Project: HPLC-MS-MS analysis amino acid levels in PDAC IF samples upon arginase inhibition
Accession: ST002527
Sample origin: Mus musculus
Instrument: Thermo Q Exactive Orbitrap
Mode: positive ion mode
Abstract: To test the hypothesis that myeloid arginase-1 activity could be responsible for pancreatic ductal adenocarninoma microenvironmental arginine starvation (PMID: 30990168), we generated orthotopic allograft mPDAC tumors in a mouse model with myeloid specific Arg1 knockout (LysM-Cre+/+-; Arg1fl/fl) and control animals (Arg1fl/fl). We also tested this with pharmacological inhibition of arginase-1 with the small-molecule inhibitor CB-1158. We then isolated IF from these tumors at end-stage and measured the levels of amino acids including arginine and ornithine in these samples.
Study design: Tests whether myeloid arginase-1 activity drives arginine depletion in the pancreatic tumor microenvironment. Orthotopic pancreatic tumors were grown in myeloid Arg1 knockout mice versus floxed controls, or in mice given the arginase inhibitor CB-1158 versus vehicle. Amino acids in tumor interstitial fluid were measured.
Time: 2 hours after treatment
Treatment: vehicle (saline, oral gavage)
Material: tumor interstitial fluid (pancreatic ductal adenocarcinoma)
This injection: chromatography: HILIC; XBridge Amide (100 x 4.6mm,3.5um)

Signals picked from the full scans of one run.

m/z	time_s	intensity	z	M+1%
393.2849	505	2.4e5	-	-
162.0858	505	2.2e5	-	-
162.9969	505	2.0e5	-	-
162.1291	505	1.9e5	-	-
187.1074	505	1.0e5	-	-
65.0192	505	9.0e4	-	-
75.0566	505	7.9e4	-	-
321.1305	505	7.8e4	-	-
162.0878	507	5.4e5	-	-
162.1392	507	1.8e5	-	-
165.9660	507	1.8e5	-	-
114.0548	507	1.1e5	-	-
161.1540	507	1.0e5	-	-
367.1489	508	3.3e5	1	21
202.0658	508	2.8e5	-	-
301.1014	508	1.5e5	-	-
93.0586	508	1.4e5	-	-
60.0805	508	1.0e5	-	-
160.1334	508	7.5e4	-	-
93.0649	508	5.6e4	-	-
60.0797	508	4.6e4	-	-
131.0814	510	7.9e5	-	-
192.0142	510	6.5e5	-	-
176.0405	510	5.3e5	-	-
152.0217	510	4.7e5	-	-
265.2115	510	3.3e5	-	-
432.1701	510	3.3e5	-	-
416.1965	510	3.2e5	-	-
201.0714	510	3.1e5	-	-
298.1752	510	2.9e5	-	-
207.9878	510	2.7e5	-	-
86.0598	510	2.7e5	-	-
91.0518	510	2.2e5	-	-
230.0442	510	1.6e5	-	-
87.0785	510	1.6e5	-	-
80.0493	510	1.0e5	-	-
172.0966	510	8.2e4	-	-
271.0706	511	1.4e5	-	-
155.0553	511	1.1e5	-	-
315.1632	511	9.2e4	-	-
103.0389	511	9.1e4	-	-
126.0660	511	5.4e4	-	-
132.0584	513	7.3e5	-	-
162.1356	513	5.4e5	-	-
132.1308	513	4.3e5	-	-
264.1423	513	2.7e5	-	-
144.1016	513	2.5e5	-	-
72.0551	513	1.7e5	-	-
169.0395	513	1.6e5	-	-
171.0291	513	1.3e5	-	-
290.1592	513	1.1e5	-	-
90.0448	513	8.1e4	-	-
90.0596	513	6.2e4	-	-
132.0955	514	3.7e5	-	-
180.0031	514	2.5e5	-	-
164.0289	514	2.1e5	-	-
248.1694	514	1.8e5	-	-
185.0131	514	1.5e5	-	-
75.0570	514	1.3e5	-	-
231.1698	514	1.3e5	-	-
217.1291	514	6.7e4	-	-
78.0670	515	5.4e5	-	-
124.0724	515	4.9e5	-	-
427.1340	515	3.5e5	-	-
255.0645	515	2.1e5	-	-
190.1433	515	1.9e5	-	-
124.0788	515	1.3e5	-	-
166.1021	515	1.3e5	-	-
121.0624	515	1.0e5	-	-
84.0573	515	6.9e4	-	-
64.5263	517	5.0e5	-	-
146.0922	517	3.5e5	-	-
75.0755	517	2.1e5	-	-
84.0438	517	1.9e5	-	-
378.0678	517	1.5e5	-	-
362.0940	517	1.3e5	-	-
127.0801	517	1.1e5	-	-
228.1953	517	1.0e5	-	-
394.1727	517	9.9e4	-	-
111.0553	517	5.7e4	-	-
419.2143	518	7.2e5	1	20
277.0828	518	5.5e5	2	20
356.0766	518	3.1e5	-	-
384.1492	518	2.3e5	-	-
284.1058	518	2.3e5	-	-
191.1021	518	1.9e5	-	-
269.0944	518	1.8e5	-	-
133.0606	518	1.8e5	-	-
237.1803	518	1.6e5	-	-
276.1431	518	1.6e5	-	-
174.0626	518	1.5e5	-	-
185.0917	518	6.6e4	-	-
70.0217	518	5.9e4	-	-
107.0652	520	6.5e5	-	-
124.9989	520	6.4e5	-	-
262.1280	520	6.1e5	-	-
70.0651	520	3.8e5	-	-
198.1233	520	3.3e5	-	-
470.2245	520	3.2e5	-	-
405.6334	520	2.7e5	-	-
408.6419	520	2.0e5	-	-
313.1076	520	2.0e5	-	-
252.1436	520	1.6e5	-	-
189.5583	520	1.6e5	-	-
231.0970	520	1.5e5	-	-
330.0720	520	1.3e5	-	-
258.4119	520	1.3e5	-	-
386.1670	520	1.3e5	-	-
217.1542	520	1.3e5	-	-
199.9986	520	1.2e5	-	-
236.9919	520	1.2e5	-	-
257.8083	520	1.1e5	-	-
346.0457	520	1.1e5	-	-
194.0486	520	1.0e5	-	-
169.0451	520	8.1e4	-	-
74.0151	520	7.7e4	-	-
71.0714	520	7.2e4	-	-
82.9447	520	6.8e4	-	-
64.5263	521	5.9e5	-	-
375.1630	521	5.5e5	-	-
171.0633	521	1.6e5	-	-
348.0888	521	1.2e5	-	-
64.7772	521	1.0e5	-	-
154.0999	521	7.1e4	-	-
152.0702	521	6.1e4	-	-
101.0343	521	5.1e4	-	-
90.0912	523	6.7e5	-	-
258.0873	523	6.0e5	-	-
257.9603	523	4.1e5	-	-
258.1359	523	3.7e5	-	-
258.2633	523	3.5e5	-	-
148.0503	523	3.1e5	-	-
98.9831	523	1.8e5	-	-
257.9986	523	1.7e5	-	-
171.0953	523	1.6e5	-	-
465.0994	523	1.4e5	-	-
71.0723	523	1.3e5	-	-
262.2008	523	1.3e5	-	-
268.0597	523	1.3e5	-	-
153.0706	524	8.0e5	-	-
149.0573	524	7.3e5	-	-
336.0868	524	7.1e5	-	-
129.0656	524	6.5e5	-	-
130.0436	524	2.5e5	-	-
362.0828	524	2.3e5	-	-
115.0694	524	2.3e5	-	-
189.1230	524	2.2e5	-	-
258.1438	524	1.8e5	-	-
193.1544	524	1.6e5	-	-
449.1257	524	1.4e5	-	-
151.0962	524	1.3e5	-	-
419.3143	524	1.1e5	-	-
364.0634	524	1.1e5	-	-
135.0599	524	7.8e4	-	-
130.1589	524	6.2e4	-	-
258.0642	525	3.3e5	-	-
106.0861	525	3.1e5	-	-
147.0676	525	2.7e5	-	-
173.0918	525	2.4e5	-	-
131.0338	525	2.3e5	-	-
89.0547	525	2.2e5	-	-
153.0767	525	2.0e5	-	-
357.2122	525	1.9e5	-	-
486.2196	525	1.9e5	-	-
126.0547	525	1.6e5	-	-
172.0605	525	1.0e5	-	-
139.0864	525	8.5e4	-	-
129.9953	525	8.2e4	-	-
210.0226	525	8.2e4	-	-
213.1228	527	3.8e5	-	-
117.0657	527	2.5e5	-	-
192.0239	527	1.5e5	-	-
67.0417	527	1.3e5	-	-
495.1463	527	1.2e5	-	-
293.1450	527	1.0e5	-	-
175.0711	527	9.8e4	-	-
157.0968	527	8.4e4	-	-
115.0631	527	6.4e4	-	-
176.1278	528	4.3e5	-	-
191.0399	528	3.1e5	-	-
473.1641	528	2.9e5	-	-
131.0469	528	2.9e5	-	-
222.1439	528	2.2e5	-	-
332.0747	528	2.0e5	-	-
219.0971	528	1.7e5	-	-
152.1409	528	1.4e5	-	-
224.1250	528	1.3e5	-	-
98.0575	528	1.0e5	-	-
172.0964	528	1.0e5	-	-
140.1079	528	8.1e4	-	-
362.1312	530	5.6e5	-	-
205.1292	530	5.0e5	-	-
229.1177	530	4.6e5	-	-
130.0447	530	4.4e5	-	-
207.9978	530	4.3e5	-	-
128.0704	530	3.9e5	-	-
261.1440	530	2.6e5	-	-
147.0856	530	2.5e5	-	-
190.1182	530	2.3e5	-	-
147.1145	530	2.1e5	-	-
147.1413	530	2.0e5	-	-
60.0809	530	1.9e5	-	-
346.3309	530	1.0e5	-	-
370.0401	530	8.0e4	-	-
147.0833	531	5.4e5	-	-
431.1179	531	3.7e5	-	-
87.0439	531	2.0e5	-	-
167.0214	531	1.7e5	-	-
469.0734	531	1.7e5	-	-
369.0565	531	1.6e5	-	-
245.0437	531	1.1e5	-	-
438.0433	531	1.0e5	-	-
145.0969	531	1.0e5	-	-
130.1037	531	8.4e4	-	-
171.1123	531	7.7e4	-	-
353.0819	531	6.7e4	-	-
105.0738	531	6.4e4	-	-
141.0659	531	5.5e4	-	-
112.1119	531	4.8e4	-	-
198.0522	533	8.1e5	-	-
223.9717	533	5.5e5	-	-
118.0790	533	4.8e5	-	-
276.0003	533	3.4e5	-	-
174.1485	533	3.3e5	-	-
110.0711	533	3.1e5	-	-
146.1119	533	2.4e5	-	-
160.1549	533	1.3e5	-	-
227.2226	533	1.2e5	-	-
157.0736	533	1.1e5	-	-
225.9698	533	1.1e5	-	-
109.0759	533	9.7e4	-	-
378.0063	533	9.4e4	-	-
127.0864	533	8.7e4	-	-
138.0485	533	8.7e4	-	-
159.1682	533	5.5e4	-	-
365.1555	533	4.5e4	-	-
215.2226	534	7.0e5	1	14
144.0654	534	3.3e5	-	-
88.0392	534	2.8e5	-	-
393.9805	534	2.1e5	-	-
129.1385	534	2.0e5	-	-
211.2728	534	1.8e5	-	-
239.1724	534	1.6e5	-	-
356.0248	534	1.5e5	-	-
99.0551	534	1.3e5	-	-
198.9927	534	1.3e5	-	-
120.0806	534	1.1e5	-	-
74.0235	534	1.0e5	-	-
208.0479	534	1.0e5	-	-
394.9644	534	9.0e4	-	-
178.0584	534	9.0e4	-	-
92.0463	534	7.8e4	-	-
135.9770	534	7.3e4	-	-
138.0517	534	7.1e4	-	-
205.0968	534	6.9e4	-	-
258.2362	534	6.8e4	-	-
167.0892	534	6.8e4	-	-
114.0314	536	8.1e5	-	-
203.0435	536	8.0e5	-	-
194.0323	536	7.5e5	-	-
156.0720	536	5.2e5	-	-
193.9823	536	4.8e5	-	-
161.1303	536	3.7e5	-	-
396.1746	536	2.7e5	-	-
96.9274	536	2.2e5	-	-
116.0341	536	1.9e5	-	-
462.9670	536	1.6e5	-	-
441.0554	536	1.5e5	-	-
163.1088	536	1.5e5	-	-
380.9487	536	1.5e5	-	-
418.9048	536	1.1e5	-	-
116.0295	536	9.3e4	-	-
277.1042	536	8.7e4	-	-
475.9989	536	6.1e4	-	-
348.0694	537	7.5e5	1	11
200.0680	537	4.1e5	-	-
260.0525	537	3.3e5	-	-
428.0239	537	2.9e5	-	-
219.0842	537	1.8e5	-	-
472.0862	537	1.7e5	-	-
237.9876	537	1.6e5	-	-
231.9381	537	1.6e5	-	-
87.0552	537	1.6e5	-	-
298.0082	537	1.5e5	-	-
390.0681	537	1.4e5	-	-
403.0998	537	1.4e5	-	-
216.9648	537	1.3e5	-	-
165.0953	537	1.1e5	-	-
233.0782	537	9.2e4	-	-
433.0341	537	8.8e4	-	-
205.0417	537	7.4e4	-	-
272.0170	537	6.5e4	-	-
281.0284	537	6.4e4	-	-
247.9120	539	6.9e5	-	-
124.9998	539	3.2e5	-	-
210.9402	539	3.2e5	-	-
361.2313	539	2.5e5	-	-
320.9644	539	2.4e5	-	-
386.0252	539	2.2e5	-	-
389.9509	539	1.9e5	-	-
205.1194	539	1.6e5	-	-
261.9277	539	1.4e5	-	-
416.1562	539	1.2e5	-	-
160.2065	539	1.2e5	-	-
307.9328	539	1.1e5	-	-
266.1512	539	9.2e4	-	-
335.9638	539	7.6e4	-	-
196.0305	539	7.2e4	-	-
157.0606	539	7.1e4	-	-
118.0682	539	6.7e4	-	-
432.1240	539	5.7e4	-	-
182.1164	540	6.4e5	-	-
151.9508	540	6.0e5	-	-
117.0842	540	5.4e5	-	-
437.1431	540	3.8e5	-	-
475.0987	540	3.7e5	-	-
163.0895	540	3.5e5	-	-
121.0872	540	2.7e5	-	-
282.0499	540	2.3e5	-	-
330.9631	540	1.9e5	-	-
400.0289	540	1.8e5	-	-
252.9227	540	1.7e5	-	-
249.9101	540	1.3e5	-	-
404.0355	540	1.1e5	-	-
332.9605	540	1.0e5	-	-
154.9547	540	9.6e4	-	-
195.9769	540	9.6e4	-	-
223.9242	540	8.9e4	-	-
113.0707	540	8.7e4	-	-
200.9875	540	7.7e4	-	-
477.0965	540	7.5e4	-	-
418.9411	540	7.5e4	-	-
394.0419	541	5.4e5	-	-
220.0721	541	3.3e5	-	-
187.9664	541	3.3e5	-	-
294.9867	541	2.6e5	-	-
177.0877	541	2.5e5	-	-
345.8885	541	2.0e5	-	-
138.1134	541	1.8e5	-	-
242.9973	541	1.5e5	-	-
356.9871	541	1.3e5	-	-
196.9520	541	1.3e5	-	-
191.9818	541	1.3e5	-	-
427.0396	541	1.0e5	-	-
249.9278	541	1.0e5	-	-
279.9381	543	5.5e5	-	-
283.9451	543	5.4e5	-	-
256.0277	543	4.0e5	-	-
306.9488	543	4.0e5	-	-
181.1291	543	2.6e5	-	-
258.0278	543	1.7e5	-	-
475.8909	543	1.5e5	-	-
492.0187	543	1.5e5	-	-
454.9636	543	1.5e5	-	-
281.9359	543	1.3e5	-	-
404.9255	543	1.3e5	-	-
396.0399	543	1.3e5	-	-
447.9678	543	1.1e5	-	-
383.9198	543	8.7e4	-	-
308.9470	543	8.6e4	-	-
167.9646	543	7.3e4	-	-
443.8650	543	6.6e4	-	-
181.0908	543	6.1e4	-	-
357.0054	544	4.1e5	-	-
377.9147	544	3.3e5	-	-
292.8816	544	3.2e5	-	-
454.9823	544	3.2e5	-	-
392.9056	544	2.9e5	-	-
338.9757	544	2.7e5	-	-
381.9217	544	2.6e5	-	-
237.9784	544	2.5e5	-	-
329.9646	544	2.3e5	-	-
349.9908	544	2.3e5	-	-
245.1145	544	1.9e5	-	-
152.0219	544	1.8e5	-	-
212.8699	544	1.7e5	-	-
336.8712	544	1.6e5	-	-
423.9813	544	1.5e5	-	-
205.0816	544	1.3e5	-	-
98.0001	544	1.3e5	-	-
285.9433	544	1.1e5	-	-
153.9490	544	9.3e4	-	-
427.9413	544	8.5e4	-	-
428.9400	544	8.1e4	-	-
140.9171	544	5.7e4	-	-
372.8284	546	8.0e5	-	-
248.9322	546	7.8e5	-	-
74.0785	546	6.9e5	-	-
334.8727	546	5.2e5	-	-
96.9276	546	5.1e5	-	-
294.9287	546	5.0e5	-	-
310.8464	546	4.8e5	-	-
264.9273	546	4.4e5	-	-
165.9664	546	4.4e5	-	-
286.8880	546	3.9e5	-	-
320.8757	546	3.6e5	-	-
434.8662	546	3.5e5	-	-
138.9191	546	3.2e5	-	-
210.8724	546	3.1e5	-	-
406.8255	546	2.8e5	-	-
